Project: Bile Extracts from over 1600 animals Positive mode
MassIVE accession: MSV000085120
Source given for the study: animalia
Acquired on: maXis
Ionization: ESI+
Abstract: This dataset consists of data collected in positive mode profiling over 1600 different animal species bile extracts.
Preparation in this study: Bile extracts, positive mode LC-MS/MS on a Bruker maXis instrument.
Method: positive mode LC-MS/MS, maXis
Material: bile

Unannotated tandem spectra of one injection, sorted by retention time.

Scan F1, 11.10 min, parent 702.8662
158.964	32
226.951	100
294.935	12
362.925	10

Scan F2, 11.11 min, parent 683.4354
134.999	7
135.999	7
158.960	12
226.952	9
270.977	7
272.973	7
495.263	7
619.512	8
681.458	7
683.436	100

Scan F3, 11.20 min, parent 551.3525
158.968	4
213.020	4
236.902	3
301.969	3
359.168	3
419.295	3
513.248	3
549.343	3
551.354	100

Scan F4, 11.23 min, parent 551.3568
127.031	4
212.988	4
213.012	7
551.354	100

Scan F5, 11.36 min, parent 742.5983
200.914	8
200.955	21
226.955	34
270.972	14
336.934	11
671.622	24
674.384	8
674.606	100
675.604	31
676.633	19

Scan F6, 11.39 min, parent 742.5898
200.951	11
226.955	8
670.611	14
671.604	24
672.609	8
674.602	100
675.491	6
675.608	47
676.613	24
677.618	10

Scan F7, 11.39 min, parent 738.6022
158.956	5
226.947	8
270.981	4
294.945	5
670.609	100
671.528	16
671.616	47
672.615	12
674.602	39
675.613	6

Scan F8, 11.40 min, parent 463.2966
120.988	7
132.988	6
135.005	8
158.968	15
188.073	6
190.978	6
199.995	6
325.193	7
338.153	6
463.301	100

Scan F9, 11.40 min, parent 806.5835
158.962	6
226.952	20
368.938	4
670.433	6
670.480	9
670.611	100
671.610	35
672.624	16
674.605	45
675.604	10

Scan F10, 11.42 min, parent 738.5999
226.955	6
670.608	100
671.618	44
672.577	5
672.624	11
674.604	31
675.588	4

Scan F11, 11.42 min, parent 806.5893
226.955	4
670.423	4
670.612	100
671.497	4
671.615	45
672.576	5
672.622	10
674.429	5
674.602	31
675.613	7

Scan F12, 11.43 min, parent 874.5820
158.924	6
158.964	100
159.967	5
226.899	8
226.951	91
670.610	28
671.613	23
672.595	5
672.636	7
674.606	13

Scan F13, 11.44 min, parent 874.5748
158.916	5
158.964	84
226.953	100
227.960	7
670.503	8
670.611	33
671.537	5
671.622	14
672.617	4
674.604	8

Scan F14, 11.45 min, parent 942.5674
158.966	26
226.953	100
294.941	12
670.539	4
670.598	11
671.600	5

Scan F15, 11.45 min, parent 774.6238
158.963	18
226.953	41
706.541	14
706.642	100
707.637	34
708.651	22
728.629	9
771.430	10
771.497	24
772.483	30

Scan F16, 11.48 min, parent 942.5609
158.963	26
226.951	100
294.943	13
670.607	13
671.601	6

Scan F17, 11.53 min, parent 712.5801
156.982	5
199.964	4
226.943	5
371.164	4
373.192	5
644.511	17
644.593	100
645.597	50
646.591	13
647.531	11

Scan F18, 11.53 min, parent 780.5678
184.074	11
226.957	7
599.508	9
644.591	100
645.511	9
645.587	24
646.612	10
647.552	12
648.558	8
708.622	7

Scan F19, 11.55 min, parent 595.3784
111.040	4
158.962	10
226.951	15
243.122	4
252.965	5
283.277	5
324.907	3
340.322	5
509.268	4
595.383	100

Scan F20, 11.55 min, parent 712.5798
135.007	5
158.969	5
337.228	5
644.596	100
645.506	10
645.601	34
646.579	10
647.505	10
647.553	27
647.605	7

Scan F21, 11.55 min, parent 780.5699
158.965	8
172.987	6
176.076	7
200.924	8
644.435	7
644.479	10
644.587	100
645.598	59
646.600	10
647.567	14

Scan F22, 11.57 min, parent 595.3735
132.977	3
158.961	8
184.975	4
226.932	6
256.951	3
324.898	3
325.026	4
354.372	3
509.214	4
595.380	100

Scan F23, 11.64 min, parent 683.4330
158.963	7
226.953	11
281.015	6
299.120	7
366.891	5
367.337	5
410.980	6
683.437	100

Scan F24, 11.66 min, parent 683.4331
132.981	4
158.961	15
226.954	14
239.094	5
271.967	4
343.225	5
359.037	6
683.427	100

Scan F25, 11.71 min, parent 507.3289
132.986	4
134.991	5
158.962	6
169.074	3
238.943	3
381.184	4
421.191	5
507.331	100

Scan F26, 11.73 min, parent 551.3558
156.075	3
213.011	11
270.941	3
281.004	8
551.356	100

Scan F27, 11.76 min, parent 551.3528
158.971	3
171.060	3
188.063	3
232.086	3
551.355	100

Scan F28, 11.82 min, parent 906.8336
158.966	9
226.951	100
227.959	9
270.987	6
294.939	15
362.921	42
430.919	28
431.915	7
498.906	11
903.553	6

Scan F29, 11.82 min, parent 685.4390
158.968	11
200.943	5
226.825	5
226.947	10
363.137	5
387.166	5
480.334	6
683.322	5
683.438	100
685.441	68

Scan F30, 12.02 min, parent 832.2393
167.054	40
225.040	39
226.950	44
239.091	68
285.016	23
299.060	88
355.068	100
356.070	47
359.029	34
415.040	28

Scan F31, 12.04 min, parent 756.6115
134.998	5
226.957	24
688.506	6
688.626	100
689.542	7
689.626	51
690.512	9
690.640	49
691.542	5
691.636	26

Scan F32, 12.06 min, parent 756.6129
158.964	9
226.950	18
526.269	6
688.470	7
688.613	100
689.553	11
689.618	47
690.538	7
690.637	60
691.639	27

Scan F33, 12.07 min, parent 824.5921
135.005	7
158.961	11
226.945	19
348.983	6
688.503	6
688.619	100
689.628	47
690.618	36
691.600	6
691.639	14

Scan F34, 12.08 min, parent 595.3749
158.966	15
200.951	6
211.010	4
226.957	19
246.103	4
312.315	4
325.206	5
348.003	4
595.375	100

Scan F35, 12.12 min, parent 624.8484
158.948	10
200.952	10
216.923	19
226.950	31
393.966	12
540.006	15
621.948	19
622.030	100
622.993	9
623.031	27

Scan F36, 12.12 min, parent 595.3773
134.999	4
158.963	23
200.951	6
226.951	14
252.885	4
252.960	4
313.332	5
340.355	4
441.188	4
595.380	100

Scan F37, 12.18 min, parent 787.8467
148.004	16
164.003	23
184.071	48
226.950	100
243.944	39
362.932	17
645.479	26
646.497	16
649.499	13
743.458	12

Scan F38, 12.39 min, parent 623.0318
393.973	22
413.978	19
415.971	17
455.988	16
475.989	23
477.986	39
540.004	100
541.012	17
558.022	31
623.030	78

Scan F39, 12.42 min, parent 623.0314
331.953	16
393.968	22
413.973	13
415.969	16
455.988	21
475.998	26
477.988	38
540.006	99
558.017	32
623.031	100

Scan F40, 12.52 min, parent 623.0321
331.955	13
393.970	25
413.976	13
455.989	24
475.990	19
477.990	36
540.006	100
541.012	13
558.018	32
623.031	91

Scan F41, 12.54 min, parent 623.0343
331.953	13
393.970	27
413.979	13
415.972	15
455.986	19
475.994	25
477.987	39
540.006	100
558.016	28
623.032	87

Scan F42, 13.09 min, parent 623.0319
331.952	11
393.969	22
413.975	13
455.987	18
475.995	21
477.989	36
540.006	100
541.007	11
558.017	28
623.033	85

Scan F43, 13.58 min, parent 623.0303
393.970	24
413.980	15
415.971	17
455.989	22
475.995	29
477.990	43
540.006	100
541.009	13
558.019	33
623.032	87

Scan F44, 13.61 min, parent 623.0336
393.972	26
413.978	17
415.971	16
455.989	24
475.994	25
477.988	41
540.007	100
541.013	14
558.019	36
623.031	88
